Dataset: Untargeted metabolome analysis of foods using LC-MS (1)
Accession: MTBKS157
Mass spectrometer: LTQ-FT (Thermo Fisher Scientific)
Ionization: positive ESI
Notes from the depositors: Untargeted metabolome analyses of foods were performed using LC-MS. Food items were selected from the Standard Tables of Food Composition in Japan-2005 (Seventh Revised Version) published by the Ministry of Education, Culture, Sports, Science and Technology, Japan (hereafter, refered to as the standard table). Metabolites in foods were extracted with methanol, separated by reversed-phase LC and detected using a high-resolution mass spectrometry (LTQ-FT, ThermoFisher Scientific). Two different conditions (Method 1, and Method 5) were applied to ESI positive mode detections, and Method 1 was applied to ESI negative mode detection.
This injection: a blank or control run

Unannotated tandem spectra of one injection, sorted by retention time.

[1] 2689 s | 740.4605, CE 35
low:
723.944
mid:
265.261 / 327.298 / 415.042 / 440.874 / 485.072 / 605.617 / 635.431 / 661.181 / 662.186 / 679.582 / 709.286 / 722.220
high:
713.071
top:
723.234

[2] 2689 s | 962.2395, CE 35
mid:
916.543
high:
498.526 / 708.296
top:
489.492 / 532.397 / 915.563 / 943.796

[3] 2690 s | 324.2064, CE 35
top:
268.130

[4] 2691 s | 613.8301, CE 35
mid:
370.937 / 503.362 / 567.149 / 576.575 / 595.988 / 599.749
high:
355.895 / 357.193 / 567.781 / 568.401
top:
562.081

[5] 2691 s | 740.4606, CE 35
low:
713.185
mid:
443.497 / 694.440 / 721.908
top:
723.292

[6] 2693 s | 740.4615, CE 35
low:
547.434
mid:
397.465 / 441.221 / 572.730 / 617.152 / 705.296 / 733.232
top:
723.300

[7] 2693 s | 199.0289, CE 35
low:
92.975 / 121.055 / 127.992 / 135.131 / 163.175
mid:
68.944 / 82.920 / 94.974 / 96.969 / 110.992 / 156.025
high:
181.121
top:
157.866

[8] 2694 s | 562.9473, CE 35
mid:
335.157 / 526.926 / 558.311
high:
462.982 / 504.041 / 505.143 / 517.157
top:
389.283 / 454.000 / 537.559 / 545.447

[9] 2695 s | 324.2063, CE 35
top:
268.134

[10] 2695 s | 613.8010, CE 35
mid:
371.223 / 495.180 / 554.739
high:
333.205 / 578.294 / 578.954 / 596.553
top:
372.716 / 563.156 / 577.067 / 595.352 / 604.570

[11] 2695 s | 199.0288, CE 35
low:
78.883 / 100.097 / 125.034 / 162.970
mid:
80.998 / 82.871 / 93.044 / 94.974 / 96.982 / 110.979 / 120.971
high:
181.092
top:
157.877

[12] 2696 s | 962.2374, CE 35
high:
284.786 / 820.532 / 870.412 / 881.653 / 943.742
top:
866.029 / 907.649 / 930.046

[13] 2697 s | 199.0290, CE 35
low:
81.066 / 137.972
mid:
68.886 / 83.037 / 93.021 / 95.004 / 97.024 / 100.081 / 106.973 / 120.978 / 163.171
high:
181.067
top:
157.905

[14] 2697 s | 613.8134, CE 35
low:
357.296 / 571.293
mid:
252.877 / 341.289 / 408.885 / 427.072 / 578.622 / 592.940
high:
599.729 / 604.906
top:
595.348

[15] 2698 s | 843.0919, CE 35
mid:
800.596
high:
797.535 / 807.145
top:
777.685 / 823.287

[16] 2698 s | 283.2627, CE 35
low:
135.125 / 160.925
mid:
237.158 / 241.188 / 242.038 / 266.142
high:
247.146
top:
265.135

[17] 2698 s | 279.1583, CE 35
low:
270.212
mid:
149.074 / 166.832 / 221.101 / 243.742
high:
261.136
top:
204.774

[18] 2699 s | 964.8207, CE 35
high:
899.642
top:
425.092 / 749.986 / 949.565

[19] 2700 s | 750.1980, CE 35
mid:
676.179 / 704.588 / 732.769
high:
723.989
top:
712.241 / 722.854 / 732.019

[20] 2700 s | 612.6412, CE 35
mid:
356.057 / 569.640
high:
355.145 / 517.224 / 539.529 / 579.316 / 593.681
top:
481.802 / 563.583 / 566.016 / 595.288

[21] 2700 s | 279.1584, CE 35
mid:
178.790 / 193.197 / 201.194 / 202.024 / 221.060 / 222.926 / 235.292 / 237.115 / 238.069 / 243.049 / 251.186 / 256.218 / 259.009 / 262.048 / 270.081
high:
167.031
top:
149.014 / 261.091

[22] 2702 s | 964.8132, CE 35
top:
928.872 / 947.126

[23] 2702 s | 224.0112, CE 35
mid:
200.831
high:
207.147
top:
182.961

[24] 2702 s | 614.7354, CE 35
mid:
567.701
high:
483.115 / 578.395
top:
571.283 / 585.892

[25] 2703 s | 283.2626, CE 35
low:
121.133 / 127.055 / 169.124 / 220.238 / 247.973
mid:
132.902 / 157.016 / 162.957 / 221.145 / 241.960 / 255.034 / 266.236
high:
241.261
top:
265.213

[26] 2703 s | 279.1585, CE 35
mid:
149.044 / 167.058 / 261.166
top:
204.813

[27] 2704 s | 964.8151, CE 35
high:
500.737 / 507.251 / 512.610 / 794.685 / 870.387 / 929.652
top:
460.459 / 679.907

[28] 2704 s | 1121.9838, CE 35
mid:
765.990 / 878.008 / 880.428 / 890.718 / 991.114 / 1007.895
high:
666.123 / 778.153 / 889.995
top:
990.120

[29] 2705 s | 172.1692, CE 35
low:
98.861 / 152.114
mid:
88.925 / 113.017 / 129.895 / 144.167
high:
153.999 / 155.145
top:
130.913

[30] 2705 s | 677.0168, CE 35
mid:
672.231
high:
245.738 / 659.251
top:
614.050 / 624.135 / 631.178 / 646.748 / 662.722

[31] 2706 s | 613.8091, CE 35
top:
486.164 / 573.012 / 596.320

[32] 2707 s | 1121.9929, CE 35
low:
646.111 / 665.137 / 765.872
mid:
767.133 / 778.007 / 790.043 / 877.505 / 878.181 / 879.343 / 991.273
high:
889.956
top:
990.072

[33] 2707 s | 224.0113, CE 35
high:
207.156
top:
182.937

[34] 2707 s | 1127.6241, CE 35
top:
695.575

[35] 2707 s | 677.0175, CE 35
top:
658.335 / 659.060 / 665.785

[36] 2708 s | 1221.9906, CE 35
low:
767.064 / 1195.591 / 1207.215
mid:
442.892 / 778.058 / 878.160 / 879.188 / 890.608 / 979.137 / 991.119 / 1070.030 / 1079.621 / 1090.864
high:
978.052 / 990.130
top:
1090.122

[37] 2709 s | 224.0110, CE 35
high:
207.074
top:
182.951

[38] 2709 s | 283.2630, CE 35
mid:
149.074 / 163.181 / 176.961 / 212.964 / 237.083 / 240.982 / 241.925 / 247.204 / 255.025
top:
265.197

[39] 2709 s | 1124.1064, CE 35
mid:
362.767
high:
991.173
top:
780.636 / 880.503 / 992.011 / 1025.447

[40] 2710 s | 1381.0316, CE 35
high:
546.184
top:
1363.285

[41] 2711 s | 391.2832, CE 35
mid:
167.989 / 247.169 / 260.722 / 266.032 / 283.047 / 351.211
high:
150.019 / 166.952 / 278.815 / 329.302 / 364.685 / 374.217
top:
148.977 / 280.052

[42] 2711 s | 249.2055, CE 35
low:
116.910 / 190.912
mid:
174.883 / 231.091
high:
114.865
top:
172.889

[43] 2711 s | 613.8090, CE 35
mid:
371.075 / 533.007 / 595.907
high:
474.005 / 572.011 / 572.660
top:
591.315 / 595.095 / 597.108

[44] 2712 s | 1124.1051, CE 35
mid:
768.285
high:
441.023 / 889.543 / 890.968 / 892.254
top:
887.030 / 992.452

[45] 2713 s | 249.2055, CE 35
low:
202.888
mid:
116.861 / 174.894 / 230.962
top:
173.068

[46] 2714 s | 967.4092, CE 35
top:
671.179 / 924.624

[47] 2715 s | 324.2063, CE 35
top:
268.169

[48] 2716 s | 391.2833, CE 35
mid:
150.115 / 167.075 / 167.885 / 192.138 / 275.251 / 345.304 / 357.205
high:
149.048 / 152.138 / 261.757 / 329.146 / 339.038 / 373.946
top:
279.270 / 280.143

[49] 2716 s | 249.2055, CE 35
low:
174.900 / 190.933
mid:
116.858 / 231.041
high:
114.893
top:
172.917

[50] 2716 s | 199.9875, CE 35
low:
182.079
top:
158.863

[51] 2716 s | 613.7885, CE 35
high:
524.035 / 551.049
top:
489.425 / 573.190 / 577.058

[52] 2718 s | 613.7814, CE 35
mid:
359.384 / 370.800 / 567.230
high:
357.039 / 358.267 / 413.151 / 505.566 / 586.296
top:
269.277 / 536.109 / 590.450 / 599.750

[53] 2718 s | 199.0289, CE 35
mid:
80.934 / 82.972 / 92.983 / 95.114 / 96.963 / 106.981 / 110.842 / 114.048 / 120.960 / 135.151 / 139.108 / 163.057
high:
181.062
top:
157.840

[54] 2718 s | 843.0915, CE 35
mid:
668.187 / 700.736
high:
825.761
top:
780.503 / 843.099

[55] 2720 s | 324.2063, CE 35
top:
268.138

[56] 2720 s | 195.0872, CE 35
low:
88.978 / 151.092
mid:
153.927 / 177.099
top:
138.016

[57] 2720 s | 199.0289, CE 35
low:
135.166
mid:
68.927 / 82.974 / 93.012 / 94.922 / 97.036 / 99.910 / 110.903 / 121.036 / 128.142 / 163.036
high:
180.931
top:
157.991

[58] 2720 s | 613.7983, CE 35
mid:
353.307 / 567.394
high:
201.194 / 371.675 / 568.232 / 578.831 / 583.127 / 590.378
top:
605.231

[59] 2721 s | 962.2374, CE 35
high:
744.119
top:
923.807 / 944.002

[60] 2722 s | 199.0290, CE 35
low:
92.874 / 135.097
mid:
80.991 / 83.035 / 97.056 / 99.924 / 107.043 / 110.919 / 120.944 / 128.088 / 138.974 / 162.854
high:
181.225
top:
157.868

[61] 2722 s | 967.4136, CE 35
mid:
725.906
high:
756.964
top:
813.124 / 895.804 / 957.884

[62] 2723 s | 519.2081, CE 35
mid:
195.221 / 429.762 / 459.354 / 474.965 / 476.992 / 482.807 / 489.438
high:
438.341 / 500.961 / 501.941
top:
472.873 / 511.857

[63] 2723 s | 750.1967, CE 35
high:
618.294 / 621.992 / 733.087
top:
686.797 / 688.699 / 711.882 / 721.048 / 730.868 / 731.901 / 734.776 / 748.619

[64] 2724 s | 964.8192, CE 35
top:
540.512 / 852.133 / 934.122

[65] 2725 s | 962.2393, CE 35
top:
420.659

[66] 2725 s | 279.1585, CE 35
mid:
135.031 / 137.091 / 180.846 / 182.953 / 187.152 / 190.991 / 201.953 / 202.962 / 232.997 / 237.280 / 238.040 / 250.984 / 252.114 / 253.193 / 254.787
high:
261.222
top:
149.017 / 166.923

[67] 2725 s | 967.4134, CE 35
mid:
930.574
high:
441.608 / 949.046
top:
903.819

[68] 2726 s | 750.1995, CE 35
mid:
206.036 / 633.916
high:
274.848 / 494.508 / 732.785
top:
644.017 / 730.159

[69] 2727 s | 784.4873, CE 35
low:
739.498
mid:
485.487 / 507.312 / 723.176 / 730.344 / 749.081 / 753.219
high:
761.878 / 766.674
top:
767.309

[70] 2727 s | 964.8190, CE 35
mid:
751.936
high:
945.928
top:
929.438

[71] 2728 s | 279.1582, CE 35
mid:
107.099 / 141.136 / 153.181 / 159.025 / 172.810 / 174.127 / 181.196 / 203.176 / 221.213 / 237.139 / 238.239 / 251.303 / 255.895 / 262.036
high:
166.806 / 233.132 / 243.283
top:
148.989

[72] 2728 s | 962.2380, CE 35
high:
865.390
top:
391.913 / 813.554 / 927.532 / 945.142

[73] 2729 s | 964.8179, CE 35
high:
947.401
top:
876.320

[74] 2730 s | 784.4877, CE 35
low:
352.857
mid:
265.013 / 309.383 / 440.873 / 573.008 / 718.246 / 722.688 / 723.484 / 726.220 / 744.161 / 749.387 / 766.061
high:
667.439 / 719.824
top:
767.233
